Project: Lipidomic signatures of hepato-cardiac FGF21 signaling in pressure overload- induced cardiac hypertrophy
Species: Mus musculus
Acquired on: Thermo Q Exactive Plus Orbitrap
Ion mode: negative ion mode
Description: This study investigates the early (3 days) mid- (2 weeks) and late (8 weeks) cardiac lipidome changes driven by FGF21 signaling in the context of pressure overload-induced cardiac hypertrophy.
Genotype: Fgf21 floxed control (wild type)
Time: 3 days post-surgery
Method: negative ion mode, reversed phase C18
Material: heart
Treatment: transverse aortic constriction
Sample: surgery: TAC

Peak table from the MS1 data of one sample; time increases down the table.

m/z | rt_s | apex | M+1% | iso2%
257.0052 | 78 | 9.8e4 | - | -
371.0153 | 78 | 9.5e4 | - | -
333.0187 | 78 | 9.2e4 | - | -
212.9972 | 78 | 8.8e4 | - | -
591.0286 | 78 | 7.7e4 | - | -
535.0222 | 78 | 7.2e4 | - | -
381.0199 | 78 | 7.1e4 | - | -
515.0153 | 78 | 7.1e4 | - | -
266.9900 | 78 | 7.0e4 | - | -
557.0255 | 78 | 6.9e4 | - | -
314.8610 | 79 | 9.3e4 | - | -
289.0120 | 79 | 8.3e4 | - | -
223.0193 | 79 | 7.4e4 | - | -
295.2281 | 80 | 1.7e5 | - | -
154.9913 | 80 | 8.8e4 | - | -
230.9883 | 80 | 8.2e4 | - | -
390.2691 | 80 | 1.9e5 | 25 | -
715.2759 | 80 | 9.2e4 | - | -
492.3549 | 80 | 8.6e4 | - | -
299.2595 | 81 | 1.0e5 | - | -
488.3599 | 81 | 9.9e4 | - | -
714.2781 | 81 | 8.0e4 | - | -
381.1963 | 81 | 7.9e4 | - | -
593.3665 | 81 | 7.1e4 | - | -
584.3578 | 82 | 2.0e5 | 37 | -
183.8551 | 82 | 7.7e4 | - | -
478.2850 | 82 | 6.5e4 | - | -
599.3208 | 82 | 6.4e4 | - | -
359.8462 | 83 | 1.3e5 | - | -
349.8173 | 83 | 1.1e5 | - | -
322.7983 | 83 | 8.1e4 | - | -
215.8454 | 83 | 3.1e5 | - | -
592.3627 | 83 | 2.1e5 | - | -
287.9039 | 83 | 2.0e5 | 25 | -
229.8612 | 83 | 1.3e5 | - | -
402.8814 | 83 | 7.0e4 | - | -
219.8323 | 85 | 1.3e5 | - | -
277.8749 | 85 | 8.5e4 | - | -
524.3363 | 85 | 2.4e5 | 32 | -
450.3596 | 85 | 1.8e5 | 35 | -
245.0042 | 85 | 8.6e4 | - | -
684.4102 | 85 | 7.0e4 | - | -
283.7818 | 86 | 7.1e4 | - | -
161.9124 | 92 | 1.2e5 | - | -
199.8638 | 92 | 8.7e4 | - | -
202.8564 | 94 | 3.1e5 | - | -
552.3681 | 94 | 1.5e5 | 32 | -
466.2944 | 94 | 9.7e4 | - | -
234.8196 | 94 | 8.4e4 | - | -
256.9065 | 95 | 2.1e5 | - | -
299.7768 | 95 | 7.2e4 | - | -
456.8332 | 95 | 7.5e4 | - | -
300.7846 | 97 | 7.4e4 | 32 | -
401.1432 | 97 | 9.3e4 | - | -
220.8869 | 98 | 9.7e4 | - | -
197.8558 | 98 | 9.3e4 | - | -
190.8583 | 98 | 6.8e4 | - | -
202.8583 | 99 | 6.7e4 | - | -
297.2439 | 101 | 8.7e4 | - | -
417.8765 | 101 | 8.2e4 | - | -
242.9057 | 102 | 8.4e4 | - | -
217.8777 | 102 | 7.0e4 | - | -
244.8971 | 102 | 6.7e4 | - | -
401.8813 | 102 | 2.2e5 | - | -
377.1433 | 102 | 1.2e5 | - | -
216.8455 | 103 | 8.5e4 | - | -
332.8274 | 104 | 1.4e5 | - | -
406.1456 | 104 | 1.5e5 | - | -
636.3503 | 106 | 1.7e5 | - | -
698.3206 | 106 | 1.1e5 | - | -
152.9957 | 106 | 1.0e5 | - | -
351.0091 | 106 | 1.0e5 | - | -
212.9973 | 106 | 9.2e4 | - | -
305.0232 | 106 | 9.1e4 | - | -
276.9917 | 106 | 8.9e4 | - | -
505.0117 | 106 | 8.5e4 | - | -
529.0311 | 106 | 8.5e4 | - | -
317.0070 | 106 | 8.0e4 | - | -
403.0217 | 106 | 7.9e4 | - | -
215.0131 | 106 | 7.4e4 | - | -
223.0194 | 106 | 7.4e4 | - | -
230.9879 | 106 | 7.2e4 | - | -
284.9971 | 106 | 7.2e4 | - | -
643.0411 | 106 | 7.0e4 | - | -
413.0260 | 106 | 6.7e4 | - | -
447.0278 | 107 | 9.3e4 | - | -
162.9976 | 107 | 8.6e4 | - | -
585.3524 | 107 | 8.4e4 | - | -
308.9982 | 107 | 8.0e4 | - | -
507.0286 | 107 | 7.0e4 | - | -
551.0337 | 107 | 6.8e4 | - | -
508.3310 | 107 | 2.3e5 | 32 | -
819.2171 | 107 | 1.5e5 | - | -
226.9944 | 107 | 1.5e5 | - | -
343.8535 | 107 | 1.2e5 | - | -
257.0054 | 107 | 9.0e4 | - | -
561.0374 | 107 | 8.2e4 | - | -
353.0050 | 107 | 7.7e4 | - | -
1240.6577 | 107 | 7.7e4 | - | -
245.0038 | 107 | 7.5e4 | - | -
